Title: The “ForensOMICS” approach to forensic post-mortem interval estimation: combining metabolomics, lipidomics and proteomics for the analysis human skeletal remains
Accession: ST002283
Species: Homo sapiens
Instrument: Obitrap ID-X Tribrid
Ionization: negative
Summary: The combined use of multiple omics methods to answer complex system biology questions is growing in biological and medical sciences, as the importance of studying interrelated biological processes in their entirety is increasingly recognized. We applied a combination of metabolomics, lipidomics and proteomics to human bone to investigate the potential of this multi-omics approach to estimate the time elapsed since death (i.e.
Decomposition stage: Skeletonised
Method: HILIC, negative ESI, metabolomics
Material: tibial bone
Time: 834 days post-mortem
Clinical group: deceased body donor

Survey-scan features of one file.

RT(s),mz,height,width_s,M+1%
392,827.308,2.9e4,2,-
393,659.511,1.5e5,6,-
393,919.542,7.7e4,6,53
393,472.398,4.1e4,6,-
393,917.534,3.2e4,4,-
393,727.498,3.1e4,3,-
394,832.610,1.1e5,6,56
394,747.596,6.8e4,3,58
394,519.476,4.3e4,15,-
394,760.555,3.8e4,7,-
394,927.642,3.6e4,8,-
394,856.540,3.3e4,8,-
394,905.585,2.9e4,5,64
395,451.377,9.8e4,6,27
395,841.565,5.2e4,9,50
396,661.467,3.0e4,7,-
396,737.427,8.2e4,5,51
396,874.713,5.9e4,6,66
396,662.471,3.6e4,7,-
398,640.440,7.0e4,5,45
398,835.606,1.4e5,8,-
398,737.554,1.2e5,6,43
398,959.610,9.3e4,5,66
398,613.421,7.3e4,5,55
398,390.890,5.3e4,39,-
398,779.587,4.2e4,4,-
398,421.278,3.8e4,50,-
398,773.531,3.1e4,4,-
399,862.625,2.9e4,6,-
400,776.450,4.8e4,5,53
400,702.541,6.7e4,5,34
400,520.848,3.4e4,14,-
402,775.948,5.7e4,6,-
402,625.465,5.0e4,3,-
402,852.594,3.8e4,5,53
402,756.476,9.1e4,5,43
402,824.463,5.2e4,6,47
402,561.450,4.9e4,5,58
402,521.455,4.7e4,6,-
403,802.557,5.0e4,6,40
403,739.534,1.1e5,6,47
403,687.575,3.7e4,6,-
403,660.530,3.2e4,6,-
403,892.451,3.2e4,6,-
404,696.504,8.9e4,7,-
404,714.503,5.2e4,8,58
405,571.494,8.2e4,6,43
405,679.560,6.4e4,6,36
405,663.527,4.4e4,6,-
405,762.940,3.6e4,7,92
405,594.853,2.9e4,3,-
406,586.458,7.0e4,6,38
406,698.582,5.4e4,7,48
406,697.506,3.3e4,4,-
406,695.500,1.5e5,6,-
406,622.464,1.4e5,6,42
406,596.487,1.4e5,5,-
406,708.612,1.1e5,7,44
406,598.513,1.0e5,6,41
406,593.487,7.3e4,6,38
406,613.477,3.2e4,6,-
406,620.453,2.9e4,6,-
407,761.530,7.8e4,5,54
407,761.578,4.7e4,4,43
407,676.483,3.4e4,6,-
407,633.481,3.4e4,5,-
407,708.524,2.9e4,14,-
407,603.460,6.0e4,8,36
407,495.476,3.6e4,8,38
408,812.677,7.5e4,5,-
408,584.487,7.2e4,5,22
408,606.322,5.4e4,25,-
408,600.518,4.8e4,6,46
408,1024.714,4.7e4,6,63
408,1034.743,3.7e4,6,52
409,633.503,1.3e5,5,40
409,730.490,1.3e5,5,63
409,509.455,9.9e4,5,38
409,684.501,8.2e4,5,43
409,828.573,7.0e4,6,54
409,787.546,5.4e4,5,52
409,812.545,4.1e4,5,46
409,921.595,2.8e4,6,-
409,841.729,2.8e4,5,-
409,570.507,6.9e4,5,-
409,797.589,4.5e4,6,55
409,1008.727,3.4e4,5,48
410,817.565,1.7e5,6,41
410,885.552,7.1e4,6,38
410,819.424,5.5e4,6,56
410,808.622,4.8e4,8,-
410,783.573,4.6e4,7,47
410,953.539,4.3e4,5,-
410,605.440,3.9e4,11,-
410,734.532,3.9e4,6,-
410,813.680,3.1e4,5,-
410,793.603,8.4e4,7,-
410,767.547,4.3e4,6,-
410,998.699,3.3e4,7,69
411,553.437,8.7e4,6,34
411,677.443,3.9e4,6,59
411,580.453,3.9e4,9,-
412,766.544,1.0e5,6,-
412,536.474,8.1e4,7,-
412,794.606,4.9e4,8,-
412,851.561,7.9e4,6,-
412,649.484,6.5e4,5,33
412,673.478,4.4e4,14,-
412,646.469,3.4e4,6,-
412,491.248,3.4e4,37,-
413,619.503,8.8e4,4,40
413,900.729,4.5e4,6,79
413,930.739,3.6e4,6,-
414,697.408,4.7e4,38,-
414,692.475,4.1e4,3,-
414,377.242,3.5e4,16,-
414,370.242,3.4e4,36,-
414,574.463,3.2e4,9,-
415,724.869,2.9e4,25,-
415,563.429,7.8e4,5,39
415,607.475,4.1e4,7,-
416,753.421,6.0e4,5,48
416,629.416,4.6e4,5,38
416,656.435,4.6e4,5,-
417,1043.239,1.3e5,5,90
417,1042.238,1.2e5,6,-
417,798.570,9.4e4,5,46
417,1140.225,8.1e4,5,98
417,1139.226,6.4e4,5,-
417,1093.235,4.0e4,3,69
417,706.596,3.0e4,8,62
418,1015.219,1.3e5,5,101
418,657.482,4.3e4,6,57
418,829.567,1.1e5,6,33
418,606.472,9.9e4,11,-
418,649.496,4.1e4,5,-
418,377.299,3.0e4,58,-
419,733.448,6.1e4,6,34
419,686.459,5.9e4,6,45
419,814.693,5.1e4,4,54
419,632.497,3.5e4,7,-
419,897.553,3.2e4,6,-
419,639.548,3.1e4,11,-
419,735.532,8.5e4,6,72
419,699.494,3.8e4,15,-
419,623.498,3.1e4,13,41
420,439.281,7.5e4,29,-
420,607.539,6.4e4,6,42
420,720.407,5.7e4,22,58
420,922.643,4.8e4,6,77
420,721.516,4.2e4,6,-
420,444.889,3.1e4,23,-
421,621.554,1.3e5,5,39
421,638.545,6.5e4,5,-
421,611.526,5.5e4,6,-
421,624.529,3.3e4,5,-
421,864.592,3.2e4,6,81
421,634.344,3.0e4,23,-
421,947.609,7.2e4,5,78
421,412.121,6.0e4,33,23
421,1038.731,4.5e4,7,87
421,518.409,3.7e4,5,39
421,754.546,3.2e4,18,-
422,561.486,1.4e5,6,36
422,823.606,1.1e5,6,61
422,919.548,8.7e4,5,39
422,901.620,3.7e4,5,54
422,441.278,3.6e4,14,-
422,850.624,2.8e4,5,-
422,702.505,3.9e4,5,51
422,613.522,3.8e4,7,40
422,1048.759,3.7e4,10,97
422,602.489,3.1e4,5,-
423,605.334,6.2e4,8,-
423,561.345,3.6e4,9,-
423,886.459,3.3e4,11,-
424,746.465,8.3e4,4,58
424,797.590,6.9e4,6,30
424,612.517,6.2e4,6,-
424,631.485,3.8e4,7,-
424,440.283,3.7e4,3,-
425,600.474,1.1e5,5,37
425,596.479,6.4e4,6,-
425,776.552,5.3e4,6,-
425,536.197,5.2e4,15,-
425,731.329,5.0e4,33,59
425,627.492,4.9e4,6,31
425,808.622,4.6e4,8,31
425,811.590,3.4e4,8,71
425,631.344,3.3e4,26,-
425,607.325,3.2e4,24,-
425,724.479,3.1e4,5,-
425,772.374,1.3e5,56,-
425,726.384,1.1e5,58,54
425,809.589,8.0e4,7,-
425,568.492,7.8e4,5,43
425,580.367,7.5e4,5,52
425,689.391,6.7e4,65,-
425,933.595,5.0e4,6,-
425,683.311,4.6e4,13,-
425,469.127,4.4e4,12,-
425,1012.716,4.3e4,6,53
425,887.604,4.2e4,5,-
425,1022.744,4.1e4,6,-
425,583.213,3.1e4,69,-
426,494.358,1.7e5,34,-
426,606.508,1.3e5,7,46
426,647.570,6.5e4,6,53
426,439.352,5.6e4,12,-
426,775.546,5.3e4,7,-
426,626.372,5.3e4,3,-
426,546.463,3.6e4,5,-
426,835.567,3.5e4,9,-
426,556.492,1.1e5,6,36
426,633.552,3.4e4,5,-
427,617.352,1.4e5,44,-
427,757.526,7.3e4,6,44
427,660.539,6.7e4,6,43
427,729.505,6.6e4,4,31
427,810.592,5.2e4,7,-
427,559.305,3.5e4,14,-
427,611.381,3.3e4,15,-
427,397.087,3.2e4,5,-
427,406.305,3.0e4,35,-
427,675.387,8.6e4,69,-
427,545.313,6.8e4,6,-
427,676.487,5.6e4,9,-
427,758.443,5.1e4,5,-
427,431.190,4.6e4,3,-
427,586.324,4.3e4,5,-
427,698.410,4.3e4,7,-
427,438.287,3.6e4,9,-
428,416.281,1.3e5,6,35
428,671.507,9.2e4,5,48
428,685.466,6.9e4,7,-
428,561.301,4.0e4,8,-
428,687.429,3.7e4,15,-
428,804.449,3.4e4,6,-
428,756.524,3.2e4,3,-
428,534.282,3.1e4,10,-
428,780.563,3.1e4,9,-
428,676.522,3.0e4,7,-
428,719.366,2.9e4,5,-
429,616.455,1.7e5,6,44
429,690.456,1.5e5,5,44
429,455.248,9.8e4,43,-
429,421.297,7.8e4,32,29
429,684.462,7.6e4,7,-
429,519.388,6.9e4,13,41
429,527.287,6.7e4,13,41
429,814.477,6.3e4,6,-
429,783.574,6.2e4,5,69
429,644.379,6.2e4,17,-
429,633.341,5.4e4,72,-
429,572.341,3.8e4,9,-
429,573.482,3.4e4,5,-
429,422.111,3.3e4,8,-
429,600.329,3.2e4,21,-
429,760.442,2.9e4,4,-
429,793.603,1.7e5,6,53
429,762.455,9.1e4,8,46
429,746.478,5.8e4,5,52
429,836.459,5.7e4,6,34
429,404.289,4.5e4,14,-
429,820.436,4.0e4,4,-
429,612.388,3.7e4,12,39
429,718.363,3.6e4,8,-
429,637.020,3.5e4,4,-
429,704.510,3.4e4,6,-
429,745.483,3.3e4,8,-
429,759.447,3.1e4,4,-
429,495.360,3.0e4,16,-
429,601.375,2.9e4,15,-
430,617.508,5.7e4,5,-
430,590.489,4.3e4,7,-
430,842.416,3.3e4,4,-
430,907.579,3.0e4,7,-
430,512.175,3.0e4,21,-
430,627.537,2.9e4,6,-
430,477.341,4.3e4,17,-
430,1168.931,3.0e4,4,81
431,600.373,7.0e4,33,-
431,1178.959,4.4e4,5,104
432,451.309,1.6e5,14,38
432,833.441,1.2e5,5,46
432,661.398,5.4e4,11,-
432,599.326,4.3e4,26,-
432,489.342,3.5e4,10,-
432,714.496,3.4e4,7,58
432,807.426,3.3e4,15,79
432,690.390,2.9e4,7,-
432,643.423,8.9e4,5,44
432,511.173,7.2e4,37,-
432,618.351,5.7e4,19,-
432,463.326,5.3e4,12,-
433,1137.922,1.3e5,5,77
433,1127.894,1.1e5,5,96
433,686.427,8.7e4,63,-
433,637.321,4.0e4,18,-
433,727.435,1.1e5,7,40
433,649.419,4.7e4,6,-
433,717.405,4.2e4,5,-
434,587.413,5.0e4,5,-
434,609.554,3.0e4,3,-
435,627.380,3.1e4,7,-
435,865.577,1.5e5,8,54
435,688.389,1.1e5,77,-
435,774.480,1.1e5,8,40
435,636.480,9.6e4,4,30
435,723.478,9.4e4,5,53
435,773.375,8.2e4,45,56
435,730.327,7.6e4,52,-
435,628.467,6.0e4,7,-
435,876.603,3.6e4,11,-
435,635.484,3.5e4,6,-
435,625.381,3.5e4,6,-
436,914.744,9.5e4,6,-
436,649.371,7.0e4,30,-
436,607.503,5.3e4,4,-
436,614.533,4.2e4,6,-
436,588.835,3.5e4,5,-
436,690.505,3.3e4,9,50
436,832.563,3.2e4,7,-
436,420.904,2.9e4,16,-
436,656.822,2.9e4,15,-
436,525.370,5.0e4,5,-
437,850.623,5.8e4,6,-
437,724.808,3.2e4,21,-
438,666.489,1.2e5,4,37
438,552.497,7.5e4,5,38
438,901.621,6.8e4,6,-
438,915.748,5.4e4,8,41
438,872.644,3.8e4,6,-
438,604.505,3.6e4,4,-
438,452.860,3.6e4,8,-
438,712.479,1.5e5,5,54
438,947.610,1.3e5,6,69
438,638.453,6.5e4,6,44
438,637.513,3.2e4,5,50
438,870.719,3.1e4,3,-
439,800.587,1.7e5,6,39
439,875.606,8.0e4,7,-
439,580.448,6.4e4,13,-
439,665.472,3.3e4,6,-
439,851.626,3.1e4,6,-
441,790.557,3.3e4,5,50
441,608.319,3.1e4,37,-
441,702.504,4.0e4,5,-
442,798.592,1.1e5,7,81
442,921.595,1.0e5,7,62
442,803.621,9.8e4,5,46
442,594.507,6.0e4,7,56
442,565.444,3.6e4,6,-
442,643.524,3.1e4,6,-
442,626.534,1.1e5,6,44
442,616.500,8.0e4,9,-
442,858.718,3.9e4,5,69
442,1175.820,3.5e4,5,96
442,584.479,3.2e4,6,-
443,1165.791,3.5e4,6,62
443,611.498,3.3e4,4,-
443,563.429,1.5e5,6,38
443,902.744,1.4e5,5,59
443,934.642,7.1e4,5,57
443,582.508,6.7e4,7,-
443,778.557,6.0e4,6,67
443,589.426,6.0e4,4,53
443,831.560,4.0e4,28,56
443,526.865,3.2e4,20,-
443,489.284,2.9e4,18,-
444,709.559,2.9e4,5,-
444,837.582,6.0e4,5,47
445,604.505,4.1e4,6,-
446,377.299,3.1e4,19,-
446,801.562,1.6e5,5,53
446,833.554,4.8e4,6,-
446,766.573,3.8e4,10,-
446,869.546,3.0e4,6,-
447,911.568,1.5e5,5,45
447,936.658,1.2e5,6,50
447,979.554,7.2e4,7,77
447,614.533,6.8e4,5,-
447,770.539,5.6e4,6,-
447,905.552,4.9e4,5,74
447,771.542,4.8e4,6,-
447,1047.542,4.3e4,5,-
447,867.526,4.1e4,5,57
447,706.535,3.9e4,5,45
447,767.566,3.0e4,5,54
447,1115.528,3.0e4,5,-
447,901.539,2.9e4,6,-
447,613.518,2.9e4,5,-
447,821.536,4.9e4,4,44
447,715.569,4.6e4,5,66
447,973.538,3.4e4,6,95
448,521.491,1.2e5,12,38
448,916.640,4.8e4,6,-
448,872.559,3.6e4,5,45
448,752.408,3.3e4,33,-
448,1041.524,3.0e4,6,89
